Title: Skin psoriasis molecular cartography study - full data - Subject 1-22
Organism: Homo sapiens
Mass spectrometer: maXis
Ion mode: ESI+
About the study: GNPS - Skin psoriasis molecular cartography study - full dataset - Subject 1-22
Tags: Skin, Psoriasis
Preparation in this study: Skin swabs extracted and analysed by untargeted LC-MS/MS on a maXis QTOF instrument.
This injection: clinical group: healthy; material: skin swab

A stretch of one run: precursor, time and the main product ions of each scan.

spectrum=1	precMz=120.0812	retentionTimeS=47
M/Z;relative abundance
120.080;100
120.012;22
119.981;5
END

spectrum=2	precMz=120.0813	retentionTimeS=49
M/Z;relative abundance
120.079;100
93.069;18
103.048;13
END

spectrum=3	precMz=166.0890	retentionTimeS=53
M/Z;relative abundance
166.087;100
120.081;61
121.084;12
131.051;4
149.059;4
END

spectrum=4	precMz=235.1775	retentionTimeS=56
M/Z;relative abundance
235.181;100
86.097;31
217.111;4
220.058;4
127.039;3
189.111;3
END

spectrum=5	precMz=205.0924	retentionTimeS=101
M/Z;relative abundance
188.072;100
189.074;12
146.061;9
170.059;8
118.066;5
182.979;4
187.092;4
END

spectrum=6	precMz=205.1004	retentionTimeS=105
M/Z;relative abundance
188.072;100
146.065;20
189.072;16
186.069;5
144.074;4
130.068;4
END

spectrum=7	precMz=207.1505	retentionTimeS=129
M/Z;relative abundance
207.152;100
187.113;9
165.112;9
167.086;6
183.979;5
187.999;5
125.988;4
END

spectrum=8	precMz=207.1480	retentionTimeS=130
M/Z;relative abundance
207.150;100
183.997;7
184.969;5
144.088;5
174.982;4
170.901;3
190.113;1
END

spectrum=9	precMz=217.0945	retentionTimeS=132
M/Z;relative abundance
183.105;100
144.079;87
181.055;26
194.927;20
145.085;19
201.116;18
188.066;18
194.992;11
171.087;10
190.094;9
END

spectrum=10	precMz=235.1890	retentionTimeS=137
M/Z;relative abundance
86.094;100
208.052;15
175.080;15
END

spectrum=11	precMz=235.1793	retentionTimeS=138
M/Z;relative abundance
86.097;100
150.040;22
184.009;17
168.045;15
END

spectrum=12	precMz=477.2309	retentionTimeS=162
M/Z;relative abundance
477.230;100
173.102;12
459.274;10
133.085;9
417.259;9
377.099;8
149.092;8
235.098;7
217.071;7
437.294;6
283.172;5
411.958;5
471.982;4
463.166;3
END

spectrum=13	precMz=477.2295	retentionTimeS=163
M/Z;relative abundance
477.225;100
459.275;14
133.048;9
209.116;7
416.246;6
301.137;5
294.133;5
133.085;4
329.152;4
295.104;4
385.134;4
311.106;3
341.097;3
419.350;3
383.047;3
369.093;3
415.253;2
END

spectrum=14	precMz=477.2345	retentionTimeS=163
M/Z;relative abundance
477.229;100
459.282;7
133.085;4
245.127;4
89.060;3
259.079;3
353.204;3
423.121;3
460.281;3
371.213;3
233.081;3
215.113;2
269.064;2
304.122;2
178.108;2
342.180;2
181.082;2
187.071;2
403.080;2
458.250;2
391.952;2
474.023;2
221.140;2
251.124;1
419.326;1
415.925;1
417.786;1
END

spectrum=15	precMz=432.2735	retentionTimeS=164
M/Z;relative abundance
415.253;100
416.260;35
178.121;11
90.063;10
177.107;9
209.013;9
188.982;8
284.186;7
380.042;7
172.990;6
215.100;6
288.931;6
416.298;6
117.998;5
384.978;5
321.098;5
134.085;5
271.194;5
227.988;4
END

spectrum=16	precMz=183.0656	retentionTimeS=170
M/Z;relative abundance
183.062;100
155.071;71
123.042;35
159.966;26
141.953;25
177.982;22
140.006;15
155.984;11
END

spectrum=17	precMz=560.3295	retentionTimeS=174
M/Z;relative abundance
560.326;100
543.302;48
111.044;25
181.047;25
133.084;24
305.159;22
223.164;21
249.107;19
243.126;18
328.022;17
99.046;16
327.064;16
327.095;16
485.140;15
199.092;14
199.054;14
315.147;14
546.301;13
349.186;13
557.175;12
499.199;11
544.326;10
457.171;9
545.294;8
549.124;8
261.129;6
END

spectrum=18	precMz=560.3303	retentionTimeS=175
M/Z;relative abundance
560.325;100
543.303;75
455.269;12
544.307;12
113.063;11
261.138;11
239.152;9
243.133;9
368.199;9
173.081;9
371.115;8
545.310;8
178.113;8
247.096;7
454.005;7
299.090;7
437.239;6
129.057;6
179.136;6
237.027;6
275.041;6
111.036;6
159.101;6
501.202;6
208.107;5
99.041;5
288.154;5
359.138;5
305.166;5
309.143;4
499.192;4
500.271;4
501.990;4
515.154;4
372.109;4
309.075;4
END

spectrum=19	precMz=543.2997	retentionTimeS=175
M/Z;relative abundance
543.303;100
133.086;28
181.050;24
242.077;16
541.251;16
155.078;14
193.111;13
217.107;13
169.049;12
281.137;12
293.064;12
177.110;11
269.147;10
343.108;10
301.114;10
410.248;10
280.972;9
295.106;9
301.156;8
343.147;8
320.911;8
489.907;8
502.950;7
184.024;3
END

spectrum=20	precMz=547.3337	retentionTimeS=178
M/Z;relative abundance
133.087;100
89.056;41
131.070;22
545.192;21
307.155;20
487.312;20
295.189;19
265.177;18
353.219;17
177.113;16
219.125;15
221.145;14
389.122;14
316.021;13
503.307;13
450.099;12
344.941;12
250.176;11
459.283;11
372.108;5
END

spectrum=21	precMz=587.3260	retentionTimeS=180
M/Z;relative abundance
587.329;100
393.213;35
455.247;31
305.170;24
240.077;24
543.300;24
131.070;22
199.099;21
299.134;20
167.067;17
89.058;17
472.133;17
585.301;17
371.150;16
111.049;15
287.162;14
306.156;14
499.263;13
388.963;13
243.127;12
249.114;12
525.289;11
405.043;11
365.925;10
584.118;10
203.073;9
382.005;8
448.147;6
535.019;5
END

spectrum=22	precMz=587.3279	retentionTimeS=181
M/Z;relative abundance
587.320;100
127.038;29
87.043;25
234.886;19
289.976;19
167.072;18
211.032;17
221.131;17
340.908;15
585.279;14
239.153;14
350.026;13
455.258;13
271.112;12
314.059;12
283.156;12
585.096;12
297.116;11
387.114;10
308.347;9
173.075;8
134.173;7
END

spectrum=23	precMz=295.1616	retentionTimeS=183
M/Z;relative abundance
295.163;100
251.078;22
284.183;21
238.055;21
77.035;16
237.120;16
137.097;16
161.065;15
124.033;14
183.113;14
234.988;10
224.981;9
162.023;7
233.022;5
END

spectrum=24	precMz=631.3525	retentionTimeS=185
M/Z;relative abundance
631.350;100
177.112;24
357.088;23
133.082;20
175.097;19
120.073;18
155.076;18
117.086;17
137.061;16
305.161;15
423.112;15
436.984;12
575.207;12
310.962;12
200.096;11
518.165;10
601.215;10
197.811;8
357.189;4
END

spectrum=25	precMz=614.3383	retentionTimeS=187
M/Z;relative abundance
614.340;100
181.056;6
457.023;5
341.031;5
332.124;5
421.066;4
277.178;4
309.146;4
426.760;3
323.007;3
611.893;3
528.188;3
597.287;2
565.167;2
END

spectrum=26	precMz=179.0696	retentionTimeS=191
M/Z;relative abundance
179.072;100
161.060;12
168.036;10
124.085;8
105.067;5
END

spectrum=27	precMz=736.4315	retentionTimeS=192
M/Z;relative abundance
736.429;100
155.072;34
587.140;29
377.010;22
356.069;22
627.384;21
89.059;16
200.104;16
341.236;16
611.227;15
433.065;15
483.151;14
287.138;14
379.029;13
439.062;13
130.057;12
545.058;12
648.884;12
480.008;11
243.119;11
715.136;9
720.395;4
733.941;4
END

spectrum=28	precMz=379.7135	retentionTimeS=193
M/Z;relative abundance
133.085;100
248.139;57
189.043;38
177.109;27
375.196;27
347.174;25
221.131;22
99.040;21
305.161;21
133.975;20
209.123;19
277.085;16
203.079;15
89.062;15
125.053;15
369.716;15
217.059;14
87.043;13
175.096;13
306.163;13
208.065;12
322.989;12
283.179;11
249.140;10
264.149;9
368.347;9
231.907;8
END

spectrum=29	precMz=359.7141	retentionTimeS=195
M/Z;relative abundance
89.057;100
133.088;58
189.054;57
233.084;54
144.072;47
205.087;45
134.085;42
304.111;42
358.101;41
223.096;40
283.090;40
277.115;39
231.100;38
287.145;37
317.108;37
178.116;34
271.067;33
246.992;31
227.102;30
197.040;29
198.979;29
357.181;26
177.110;24
234.987;24
358.036;24
221.133;23
315.196;23
344.230;17
END

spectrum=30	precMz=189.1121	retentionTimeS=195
M/Z;relative abundance
189.115;100
97.106;15
165.116;14
107.085;5
125.105;5
END

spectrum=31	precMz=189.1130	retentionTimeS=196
M/Z;relative abundance
189.114;100
171.102;27
165.007;10
172.105;8
126.065;8
END

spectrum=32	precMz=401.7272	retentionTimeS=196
M/Z;relative abundance
89.060;100
99.043;84
133.084;74
347.170;46
245.140;35
327.196;32
287.142;32
393.200;29
217.103;29
163.044;28
199.085;27
196.092;24
218.111;23
243.120;23
367.216;20
237.064;19
284.138;19
349.188;19
332.178;17
393.246;17
393.712;17
263.151;16
283.169;16
303.138;16
355.226;16
286.953;16
348.852;14
375.202;14
391.184;12
365.204;11
END

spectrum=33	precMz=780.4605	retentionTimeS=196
M/Z;relative abundance
780.463;100
133.087;22
261.137;18
342.996;16
693.985;14
264.873;14
283.178;13
481.298;13
565.929;11
229.089;11
177.111;11
401.108;11
296.881;10
391.067;10
175.092;10
131.072;9
323.050;9
778.039;9
438.245;9
217.113;8
363.140;8
350.185;7
216.988;7
777.267;7
375.028;6
533.283;6
460.205;6
612.937;6
615.342;6
618.854;6
763.420;5
587.318;5
526.297;4
END

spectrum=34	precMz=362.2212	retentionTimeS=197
M/Z;relative abundance
177.114;100
133.083;71
89.058;55
221.136;22
321.115;14
167.073;13
90.063;12
195.130;12
96.924;11
197.131;11
284.176;10
161.060;9
265.152;9
309.160;9
87.041;9
352.989;8
178.111;8
242.919;8
END

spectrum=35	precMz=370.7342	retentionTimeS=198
M/Z;relative abundance
133.085;100
177.113;52
89.059;47
283.183;29
369.207;27
154.883;16
347.045;13
221.136;11
279.103;11
211.166;11
195.139;10
281.173;10
337.103;8
336.335;7
END

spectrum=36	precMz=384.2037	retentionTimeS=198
M/Z;relative abundance
122.098;100
384.206;96
296.199;81
235.181;76
144.080;71
177.108;66
321.122;66
264.888;54
382.228;52
133.087;51
221.140;50
237.063;41
373.707;15
END

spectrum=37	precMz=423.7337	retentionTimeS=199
M/Z;relative abundance
89.057;100
133.086;95
177.113;63
263.149;46
391.191;42
303.146;31
252.128;31
283.178;30
187.092;26
274.140;25
167.071;24
350.172;24
175.095;24
195.122;24
275.143;24
351.193;24
90.058;23
327.199;23
131.070;22
363.125;22
134.086;22
349.176;21
415.231;19
230.119;18
415.720;18
199.101;18
407.250;18
353.232;17
407.158;16
251.077;16
303.061;16
END

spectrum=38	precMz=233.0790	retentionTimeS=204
M/Z;relative abundance
233.080;100
86.095;36
175.081;15
END

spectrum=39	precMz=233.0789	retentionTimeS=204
M/Z;relative abundance
233.080;100
86.097;4
103.049;3
191.938;3
191.138;2
218.204;1
END

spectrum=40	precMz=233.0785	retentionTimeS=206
M/Z;relative abundance
233.080;100
86.096;6
105.029;5
209.951;5
END
